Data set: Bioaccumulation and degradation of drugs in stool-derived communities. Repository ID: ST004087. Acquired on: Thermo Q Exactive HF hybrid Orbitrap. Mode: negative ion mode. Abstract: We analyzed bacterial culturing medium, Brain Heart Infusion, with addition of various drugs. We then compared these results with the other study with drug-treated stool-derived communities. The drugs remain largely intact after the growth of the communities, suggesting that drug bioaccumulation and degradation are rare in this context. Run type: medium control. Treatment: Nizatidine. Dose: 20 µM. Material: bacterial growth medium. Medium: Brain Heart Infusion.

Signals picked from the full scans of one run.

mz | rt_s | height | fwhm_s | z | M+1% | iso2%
432.163 | 86 | 2.4e5 | 8 | - | - | -
116.920 | 86 | 1.6e5 | 26 | - | - | -
257.078 | 86 | 2.1e5 | 8 | - | - | -
170.082 | 86 | 1.4e5 | 5 | - | - | -
198.077 | 86 | 1.4e5 | 15 | - | - | -
267.109 | 86 | 4.0e5 | 9 | - | - | -
270.099 | 86 | 2.9e5 | 5 | 1 | 20 | -
332.021 | 86 | 2.7e5 | 9 | - | - | -
182.057 | 86 | 2.2e5 | 5 | - | - | -
157.061 | 86 | 1.7e5 | 7 | - | - | -
438.200 | 86 | 1.5e5 | 8 | - | - | -
274.130 | 86 | 1.4e5 | 13 | - | - | -
275.095 | 86 | 1.3e5 | 10 | - | - | -
133.021 | 87 | 1.1e6 | 4 | - | - | -
133.044 | 87 | 3.9e5 | 10 | - | - | -
315.119 | 87 | 3.0e5 | 8 | - | - | -
316.152 | 87 | 2.7e5 | 5 | - | - | -
303.083 | 87 | 2.5e5 | 6 | - | - | -
290.125 | 87 | 2.5e5 | 6 | - | - | -
133.040 | 87 | 2.0e5 | 4 | - | - | -
162.048 | 87 | 1.9e5 | 11 | - | - | -
126.066 | 87 | 1.8e5 | 7 | - | - | -
313.141 | 87 | 3.5e5 | 5 | - | - | -
384.178 | 87 | 1.7e5 | 9 | - | - | -
336.130 | 87 | 1.6e5 | 6 | - | - | -
367.163 | 88 | 3.1e5 | 5 | - | - | -
133.059 | 88 | 2.1e5 | 9 | - | - | -
408.145 | 88 | 1.7e5 | 4 | - | - | -
344.146 | 88 | 1.3e5 | 6 | - | - | -
213.088 | 88 | 2.0e5 | 11 | - | - | -
410.160 | 88 | 1.9e5 | 5 | - | - | -
246.065 | 88 | 1.8e5 | 7 | - | - | -
232.975 | 88 | 1.8e5 | 12 | - | - | -
373.162 | 88 | 1.6e5 | 3 | - | - | -
222.974 | 88 | 4.5e5 | 13 | - | - | -
388.188 | 88 | 2.8e5 | 9 | - | - | -
133.042 | 88 | 1.9e5 | 12 | - | - | -
298.105 | 88 | 1.6e5 | 5 | - | - | -
125.046 | 89 | 9.2e5 | 7 | - | - | -
156.101 | 89 | 5.6e5 | 5 | - | - | -
159.046 | 89 | 5.1e5 | 13 | - | - | -
199.061 | 89 | 2.6e5 | 18 | - | - | -
339.123 | 89 | 2.5e5 | 4 | - | - | -
256.838 | 89 | 1.9e5 | 15 | - | - | -
259.094 | 89 | 1.7e5 | 8 | - | - | -
158.050 | 89 | 1.6e5 | 12 | - | - | -
325.185 | 89 | 1.4e5 | 13 | - | - | -
201.038 | 89 | 1.3e5 | 8 | - | - | -
133.023 | 89 | 6.7e5 | 2 | - | - | -
182.996 | 89 | 5.6e5 | 10 | - | - | -
246.088 | 89 | 4.4e5 | 7 | 1 | 18 | -
156.032 | 89 | 2.9e5 | 2 | - | - | -
203.082 | 89 | 2.4e5 | 5 | - | - | -
153.066 | 89 | 1.4e5 | 5 | - | - | -
350.146 | 90 | 1.3e5 | 5 | - | - | -
263.071 | 90 | 1.1e6 | 16 | 1 | 12 | -
248.033 | 90 | 4.8e5 | 5 | - | - | -
369.130 | 90 | 3.5e5 | 4 | - | - | -
398.193 | 90 | 2.2e5 | 6 | - | - | -
250.030 | 90 | 1.8e5 | 5 | - | - | -
454.184 | 91 | 5.7e5 | 5 | - | - | -
346.115 | 91 | 5.3e5 | 4 | 1 | 19 | -
316.107 | 91 | 4.7e5 | 7 | 1 | 13 | -
247.044 | 91 | 3.5e5 | 8 | - | - | -
218.026 | 91 | 1.5e5 | 7 | - | - | -
296.042 | 91 | 1.5e5 | 6 | - | - | -
125.035 | 91 | 1.5e5 | 5 | - | - | -
236.999 | 91 | 1.4e5 | 10 | - | - | -
326.050 | 91 | 4.5e5 | 5 | - | - | -
333.083 | 91 | 2.6e5 | 8 | - | - | -
300.073 | 91 | 2.1e5 | 5 | - | - | -
181.061 | 91 | 1.9e5 | 8 | - | - | -
119.034 | 91 | 9.3e5 | 2 | - | - | -
196.072 | 91 | 5.7e5 | 7 | 1 | 15 | -
258.062 | 91 | 4.9e5 | 4 | - | - | -
248.024 | 91 | 4.8e5 | 6 | - | - | -
310.120 | 91 | 4.5e5 | 7 | 1 | 27 | -
152.035 | 91 | 3.3e5 | 6 | - | - | -
176.082 | 91 | 3.2e5 | 9 | - | - | -
277.184 | 91 | 2.8e5 | 8 | - | - | -
223.020 | 91 | 2.7e5 | 18 | - | - | -
235.926 | 91 | 2.4e5 | 37 | - | - | -
291.200 | 91 | 2.1e5 | 10 | - | - | -
191.014 | 91 | 2.1e5 | 10 | - | - | -
179.034 | 91 | 1.7e5 | 16 | - | - | -
305.216 | 91 | 1.6e5 | 12 | - | - | -
245.045 | 92 | 2.0e5 | 8 | - | - | -
209.066 | 92 | 1.7e5 | 14 | - | - | -
183.041 | 92 | 1.6e5 | 8 | - | - | -
270.066 | 93 | 3.5e5 | 7 | - | - | -
133.023 | 94 | 6.3e5 | 7 | - | - | -
133.080 | 94 | 5.0e5 | 3 | - | - | -
200.056 | 94 | 3.9e5 | 6 | - | - | -
224.104 | 94 | 3.1e5 | 6 | - | - | -
232.939 | 94 | 1.5e5 | 7 | - | - | -
86.993 | 94 | 1.4e5 | 13 | - | - | -
424.176 | 94 | 6.8e5 | 6 | 1 | 16 | -
214.108 | 94 | 4.0e5 | 6 | - | - | -
306.120 | 94 | 1.4e5 | 15 | - | - | -
270.110 | 94 | 1.7e5 | 6 | - | - | -
362.092 | 94 | 1.4e5 | 7 | - | - | -
189.034 | 95 | 1.0e6 | 6 | - | - | -
414.188 | 95 | 3.4e5 | 6 | - | - | -
500.226 | 95 | 2.4e5 | 6 | - | - | -
264.088 | 95 | 2.2e5 | 5 | - | - | -
155.046 | 95 | 2.0e5 | 5 | - | - | -
430.220 | 95 | 1.7e5 | 6 | - | - | -
357.080 | 95 | 1.6e5 | 8 | - | - | -
128.071 | 95 | 3.9e5 | 7 | - | - | -
376.181 | 95 | 3.6e5 | 7 | - | - | -
252.948 | 95 | 2.1e5 | 17 | - | - | -
457.231 | 95 | 1.9e5 | 8 | - | - | -
228.034 | 96 | 1.6e6 | 5 | - | - | -
172.061 | 96 | 1.1e6 | 8 | 1 | 11 | -
215.104 | 96 | 8.0e5 | 8 | 1 | 14 | -
184.043 | 96 | 3.3e5 | 5 | - | - | -
302.092 | 96 | 2.5e5 | 3 | - | - | -
381.116 | 96 | 1.7e5 | 4 | - | - | -
431.162 | 96 | 1.7e5 | 7 | - | - | -
437.241 | 96 | 1.6e5 | 5 | - | - | -
331.022 | 96 | 1.4e5 | 11 | - | - | -
236.056 | 96 | 6.4e5 | 9 | - | - | -
130.050 | 96 | 5.3e5 | 16 | - | - | -
191.002 | 96 | 3.2e5 | 6 | - | - | -
253.093 | 96 | 2.7e5 | 6 | - | - | -
470.161 | 96 | 2.7e5 | 5 | - | - | -
181.017 | 96 | 2.6e5 | 11 | - | - | -
159.007 | 96 | 2.2e5 | 14 | - | - | -
72.992 | 96 | 1.3e5 | 10 | - | - | -
101.024 | 96 | 8.2e5 | 5 | - | - | -
129.019 | 96 | 5.8e5 | 10 | - | - | -
134.040 | 96 | 5.7e5 | 3 | - | - | -
218.960 | 96 | 5.4e5 | 5 | - | - | -
362.149 | 96 | 5.3e5 | 5 | - | - | -
389.168 | 96 | 3.2e5 | 5 | - | - | -
233.028 | 96 | 3.2e5 | 5 | - | - | -
261.079 | 96 | 3.0e5 | 5 | - | - | -
127.000 | 96 | 2.8e5 | 9 | - | - | -
146.045 | 96 | 2.3e5 | 17 | - | - | -
460.230 | 96 | 2.1e5 | 9 | - | - | -
189.040 | 96 | 2.1e5 | 6 | - | - | -
286.062 | 96 | 1.9e5 | 2 | - | - | -
359.136 | 96 | 1.8e5 | 5 | - | - | -
294.119 | 96 | 1.7e5 | 5 | - | - | -
155.011 | 96 | 1.6e5 | 5 | - | - | -
522.177 | 96 | 1.5e5 | 2 | - | - | -
247.063 | 97 | 1.0e6 | 3 | - | - | -
177.022 | 97 | 8.1e5 | 8 | - | - | -
393.134 | 97 | 7.1e5 | 5 | 1 | 27 | -
239.077 | 97 | 6.4e5 | 3 | - | - | -
180.052 | 97 | 4.5e5 | 5 | - | - | -
321.109 | 97 | 4.0e5 | 6 | - | - | -
478.186 | 97 | 3.0e5 | 4 | - | - | -
147.026 | 97 | 2.6e5 | 5 | - | - | -
410.134 | 97 | 2.3e5 | 5 | - | - | -
246.067 | 97 | 2.3e5 | 3 | - | - | -
263.104 | 97 | 2.0e5 | 6 | - | - | -
317.088 | 97 | 1.9e5 | 4 | - | - | -
80.964 | 97 | 1.9e5 | 5 | - | - | -
364.146 | 97 | 1.8e5 | 4 | - | - | -
347.146 | 97 | 1.7e5 | 4 | - | - | -
653.352 | 97 | 1.5e5 | 4 | - | - | -
292.997 | 97 | 1.4e5 | 3 | - | - | -
254.090 | 97 | 8.9e5 | 4 | - | - | -
61.987 | 97 | 7.8e5 | 9 | - | - | -
222.063 | 97 | 4.1e5 | 5 | - | - | -
383.144 | 97 | 2.3e5 | 4 | - | - | -
187.022 | 97 | 2.2e5 | 5 | - | - | -
403.172 | 97 | 1.5e5 | 11 | - | - | -
268.105 | 98 | 5.7e5 | 5 | - | - | -
376.174 | 98 | 4.3e5 | 3 | - | - | -
197.042 | 98 | 4.1e5 | 5 | - | - | -
505.229 | 98 | 3.5e5 | 6 | - | - | -
196.992 | 98 | 3.4e5 | 5 | - | - | -
170.023 | 98 | 2.8e5 | 5 | - | - | -
446.215 | 98 | 2.6e5 | 5 | - | - | -
419.150 | 98 | 1.6e5 | 4 | - | - | -
73.029 | 98 | 1.5e5 | 5 | - | - | -
68.995 | 98 | 1.2e6 | 14 | - | - | -
277.096 | 98 | 9.0e5 | 9 | 1 | 18 | 40
188.056 | 98 | 8.2e5 | 11 | - | - | -
325.081 | 98 | 7.1e5 | 7 | - | - | -
144.991 | 98 | 4.3e5 | 8 | - | - | -
372.160 | 98 | 3.8e5 | 6 | 1 | 37 | -
112.963 | 98 | 3.4e5 | 11 | - | - | -
440.166 | 98 | 3.2e5 | 10 | - | - | -
313.131 | 98 | 2.7e5 | 6 | - | - | -
614.287 | 98 | 2.3e5 | 5 | - | - | -
327.078 | 98 | 1.9e5 | 7 | - | - | -
134.484 | 98 | 1.8e5 | 4 | - | - | -
290.034 | 98 | 1.8e5 | 2 | - | - | -
133.612 | 98 | 1.7e5 | 4 | - | - | -
174.023 | 98 | 1.7e5 | 5 | - | - | -
301.012 | 98 | 1.5e5 | 20 | - | - | -
319.003 | 98 | 1.4e5 | 5 | - | - | -
242.175 | 98 | 1.4e5 | 6 | - | - | -
257.006 | 98 | 1.4e5 | 12 | - | - | -
197.129 | 99 | 1.5e6 | 6 | 1 | 11 | -
160.061 | 99 | 9.9e5 | 7 | - | - | -
60.280 | 99 | 7.4e5 | 6 | - | - | -
469.231 | 99 | 7.0e5 | 5 | 1 | 28 | -
60.279 | 99 | 6.9e5 | 5 | - | - | -
569.303 | 99 | 6.7e5 | 5 | - | - | -
242.117 | 99 | 5.8e5 | 6 | - | - | -
220.098 | 99 | 5.0e5 | 4 | - | - | -
341.045 | 99 | 4.7e5 | 4 | - | - | -
309.107 | 99 | 3.0e5 | 5 | - | - | -
107.035 | 99 | 3.0e5 | 5 | - | - | -
175.061 | 99 | 2.7e5 | 5 | - | - | -
402.188 | 99 | 2.0e5 | 4 | - | - | -
314.136 | 99 | 2.0e5 | 15 | - | - | -
395.076 | 99 | 2.0e5 | 3 | - | - | -
317.007 | 99 | 1.8e5 | 12 | - | - | -
120.811 | 99 | 1.7e5 | 5 | - | - | -
194.988 | 99 | 1.6e5 | 8 | - | - | -
172.020 | 99 | 1.5e5 | 5 | - | - | -
382.048 | 99 | 1.3e5 | 3 | - | - | -
616.299 | 99 | 1.8e5 | 3 | - | - | -
208.028 | 99 | 1.6e5 | 6 | - | - | -
285.055 | 99 | 5.4e5 | 5 | - | - | -
374.172 | 99 | 3.9e5 | 6 | - | - | -
167.056 | 99 | 3.7e5 | 4 | - | - | -
387.050 | 99 | 3.0e5 | 7 | - | - | -
339.097 | 99 | 2.3e5 | 3 | - | - | -
358.162 | 99 | 1.5e5 | 3 | - | - | -
345.038 | 99 | 1.4e5 | 7 | - | - | -
779.294 | 99 | 1.3e5 | 3 | - | - | -
570.242 | 100 | 2.6e5 | 4 | - | - | -
273.109 | 100 | 2.4e5 | 12 | - | - | -
141.018 | 100 | 1.4e5 | 3 | - | - | -
237.008 | 100 | 4.0e5 | 4 | - | - | -
249.019 | 100 | 1.8e5 | 5 | - | - | -
252.088 | 100 | 1.8e5 | 9 | - | - | -
247.056 | 100 | 1.7e5 | 4 | - | - | -
432.126 | 100 | 1.6e5 | 3 | - | - | -
460.121 | 100 | 1.5e5 | 3 | - | - | -
371.071 | 100 | 1.4e5 | 4 | - | - | -
495.118 | 101 | 9.9e5 | 3 | 1 | 22 | -
140.035 | 101 | 5.0e5 | 6 | - | - | -
518.226 | 101 | 4.9e5 | 3 | - | - | -
529.125 | 101 | 3.1e5 | 3 | - | - | -
121.297 | 101 | 2.4e5 | 4 | - | - | -
494.122 | 101 | 2.3e5 | 3 | - | - | -
421.093 | 101 | 2.3e5 | 4 | - | - | -
224.005 | 101 | 1.9e5 | 6 | - | - | -
285.019 | 101 | 1.8e5 | 3 | - | - | -
190.018 | 101 | 1.5e5 | 7 | - | - | -
201.070 | 101 | 1.4e5 | 6 | - | - | -
111.019 | 101 | 1.6e6 | 3 | - | - | -
327.024 | 101 | 1.3e6 | 4 | - | - | -
200.056 | 101 | 6.5e5 | 5 | - | - | -
311.050 | 101 | 3.9e5 | 3 | - | - | -
299.034 | 101 | 3.7e5 | 5 | - | - | -
471.174 | 101 | 3.4e5 | 3 | - | - | -
241.191 | 101 | 2.7e5 | 2 | - | - | -
413.184 | 101 | 2.5e5 | 5 | - | - | -
288.109 | 101 | 2.2e5 | 6 | - | - | -
360.998 | 101 | 1.8e5 | 5 | - | - | -
121.300 | 101 | 1.7e5 | 3 | - | - | -
542.226 | 101 | 1.6e5 | 4 | - | - | -
403.078 | 101 | 1.5e5 | 3 | - | - | -
153.030 | 101 | 1.4e5 | 7 | - | - | -
333.094 | 102 | 8.2e5 | 4 | - | - | -
448.158 | 102 | 7.9e5 | 4 | 1 | 26 | -
60.766 | 102 | 7.8e5 | 4 | - | - | -
208.061 | 102 | 5.6e5 | 8 | - | - | -
60.765 | 102 | 5.5e5 | 4 | - | - | -
72.268 | 102 | 5.3e5 | 4 | - | - | -
72.266 | 102 | 4.6e5 | 4 | - | - | -
452.131 | 102 | 4.4e5 | 4 | - | - | -
388.993 | 102 | 3.5e5 | 3 | - | - | -
459.175 | 102 | 3.5e5 | 3 | - | - | -
381.061 | 102 | 3.4e5 | 5 | - | - | -
329.021 | 102 | 3.2e5 | 4 | - | - | -
379.082 | 102 | 3.2e5 | 4 | - | - | -
361.089 | 102 | 2.6e5 | 3 | - | - | -
416.131 | 102 | 2.4e5 | 4 | - | - | -
389.062 | 102 | 2.3e5 | 5 | - | - | -
534.294 | 102 | 2.1e5 | 6 | - | - | -
487.133 | 102 | 2.0e5 | 3 | - | - | -
487.115 | 102 | 1.5e5 | 3 | - | - | -
421.069 | 102 | 1.5e5 | 3 | - | - | -
347.073 | 102 | 1.2e6 | 3 | 1 | 14 | -
342.987 | 102 | 1.0e6 | 4 | 1 | 12 | -
110.024 | 102 | 7.5e5 | 4 | - | - | -
339.065 | 102 | 6.0e5 | 4 | - | - | -
244.059 | 102 | 5.7e5 | 4 | - | - | -
118.040 | 102 | 4.6e5 | 5 | - | - | -
405.115 | 102 | 4.0e5 | 4 | - | - | -
404.131 | 102 | 3.4e5 | 3 | - | - | -
152.035 | 102 | 3.4e5 | 4 | - | - | -
103.003 | 102 | 3.3e5 | 6 | - | - | -
453.082 | 102 | 2.9e5 | 4 | - | - | -
373.089 | 102 | 2.7e5 | 4 | - | - | -
391.136 | 102 | 2.6e5 | 3 | - | - | -
344.074 | 102 | 2.5e5 | 3 | - | - | -
244.130 | 102 | 2.0e5 | 7 | - | - | -
89.263 | 102 | 1.5e5 | 4 | - | - | -
232.028 | 102 | 1.5e5 | 3 | - | - | -
89.265 | 102 | 1.3e5 | 3 | - | - | -
379.101 | 102 | 1.4e6 | 3 | 1 | 13 | -
518.146 | 102 | 5.0e5 | 3 | - | - | -
451.067 | 102 | 3.7e5 | 3 | - | - | -
503.200 | 102 | 2.6e5 | 4 | - | - | -
341.040 | 102 | 2.2e5 | 3 | - | - | -
572.258 | 102 | 1.7e5 | 3 | - | - | -
472.104 | 102 | 1.4e5 | 6 | - | - | -
544.169 | 103 | 1.2e6 | 3 | 1 | 30 | -
312.191 | 103 | 8.3e5 | 3 | - | - | -
322.105 | 103 | 7.9e5 | 4 | - | - | -
386.132 | 103 | 6.0e5 | 3 | - | - | -
136.028 | 103 | 5.5e5 | 5 | - | - | -
385.089 | 103 | 2.6e5 | 3 | - | - | -
141.018 | 103 | 2.5e5 | 4 | - | - | -
181.036 | 103 | 2.2e5 | 4 | - | - | -
504.184 | 103 | 1.9e5 | 3 | - | - | -
182.045 | 103 | 1.8e5 | 7 | - | - | -
203.018 | 103 | 1.5e5 | 2 | - | - | -
244.082 | 103 | 6.9e5 | 6 | - | - | -
163.070 | 103 | 2.8e5 | 5 | - | - | -
507.140 | 103 | 2.0e5 | 4 | - | - | -
234.956 | 103 | 1.9e5 | 4 | - | - | -
281.026 | 103 | 1.8e5 | 5 | - | - | -
173.926 | 103 | 1.7e5 | 6 | - | - | -
413.025 | 103 | 1.4e5 | 6 | - | - | -
567.196 | 104 | 6.7e5 | 4 | 1 | 33 | -
354.106 | 104 | 6.1e5 | 4 | - | - | -
260.114 | 104 | 5.5e5 | 5 | - | - | -
92.024 | 104 | 4.1e5 | 5 | - | - | -
245.114 | 104 | 4.0e5 | 4 | - | - | -
435.119 | 104 | 3.1e5 | 3 | - | - | -
335.112 | 104 | 2.1e5 | 3 | - | - | -
349.127 | 104 | 2.0e5 | 2 | - | - | -
296.125 | 104 | 1.8e5 | 4 | - | - | -
183.082 | 104 | 1.7e5 | 3 | - | - | -
267.010 | 104 | 1.7e5 | 13 | - | - | -
437.241 | 104 | 1.7e5 | 3 | - | - | -
299.016 | 104 | 1.7e5 | 13 | - | - | -
220.065 | 104 | 1.6e5 | 5 | - | - | -
198.088 | 104 | 1.5e6 | 4 | - | - | -
263.071 | 104 | 7.7e5 | 4 | - | - | -
366.015 | 104 | 6.9e5 | 4 | - | - | -
383.132 | 104 | 6.3e5 | 5 | - | - | -
94.994 | 104 | 5.5e5 | 27 | - | - | -
476.179 | 104 | 5.4e5 | 3 | - | - | -
370.101 | 104 | 4.7e5 | 2 | - | - | -
471.186 | 104 | 3.4e5 | 3 | - | - | -
134.019 | 104 | 3.0e5 | 3 | - | - | -
133.079 | 104 | 2.6e5 | 6 | - | - | -
349.076 | 104 | 2.5e5 | 5 | - | - | -
412.020 | 104 | 2.3e5 | 5 | - | - | -
328.152 | 104 | 1.8e5 | 4 | - | - | -
192.033 | 104 | 1.7e5 | 5 | - | - | -
347.111 | 104 | 1.4e5 | 3 | - | - | -
188.002 | 105 | 1.4e6 | 4 | - | - | -
541.173 | 105 | 1.3e6 | 3 | - | - | -
281.088 | 105 | 1.2e6 | 6 | 1 | 14 | -
78.025 | 105 | 1.1e6 | 4 | - | - | -
78.023 | 105 | 9.3e5 | 4 | - | - | -
169.098 | 105 | 7.5e5 | 3 | - | - | -
262.039 | 105 | 6.6e5 | 5 | - | - | -
136.991 | 105 | 5.2e5 | 6 | - | - | -
139.051 | 105 | 4.4e5 | 3 | - | - | -
540.176 | 105 | 3.5e5 | 3 | - | - | -
273.146 | 105 | 3.5e5 | 8 | - | - | -
350.051 | 105 | 3.5e5 | 3 | - | - | -
358.198 | 105 | 3.1e5 | 4 | - | - | -
269.115 | 105 | 2.8e5 | 4 | - | - | -
488.179 | 105 | 2.7e5 | 2 | - | - | -
475.159 | 105 | 2.1e5 | 3 | - | - | -
247.039 | 105 | 2.0e5 | 4 | - | - | -
127.050 | 105 | 2.0e5 | 4 | - | - | -
324.157 | 105 | 1.6e5 | 4 | - | - | -
403.130 | 105 | 1.5e5 | 2 | - | - | -
214.085 | 105 | 1.5e5 | 2 | - | - | -
262.093 | 105 | 1.5e5 | 3 | - | - | -
313.013 | 105 | 1.5e5 | 5 | - | - | -
78.275 | 105 | 1.4e5 | 4 | - | - | -
78.274 | 105 | 1.4e5 | 5 | - | - | -
155.082 | 105 | 7.2e5 | 3 | - | - | -
298.997 | 105 | 6.8e5 | 4 | - | - | -
201.088 | 105 | 6.5e5 | 5 | - | - | -
512.157 | 105 | 6.2e5 | 3 | 1 | 23 | -
167.082 | 105 | 5.4e5 | 3 | - | - | -
408.117 | 105 | 4.5e5 | 3 | - | - | -
317.978 | 105 | 3.8e5 | 4 | - | - | -
411.153 | 105 | 3.8e5 | 3 | - | - | -
356.122 | 105 | 3.7e5 | 6 | - | - | -
474.094 | 105 | 3.4e5 | 3 | - | - | -
299.125 | 105 | 2.5e5 | 3 | - | - | -
453.072 | 105 | 2.4e5 | 3 | - | - | -
292.083 | 105 | 2.2e5 | 4 | - | - | -
364.067 | 105 | 1.8e5 | 3 | - | - | -
116.542 | 105 | 1.8e5 | 3 | - | - | -
313.650 | 105 | 1.8e5 | 4 | - | - | -
187.018 | 105 | 1.6e5 | 6 | - | - | -
116.544 | 105 | 1.5e5 | 2 | - | - | -
212.069 | 105 | 1.5e5 | 3 | - | - | -
111.008 | 105 | 1.4e5 | 3 | - | - | -
249.055 | 105 | 1.3e6 | 5 | - | - | -
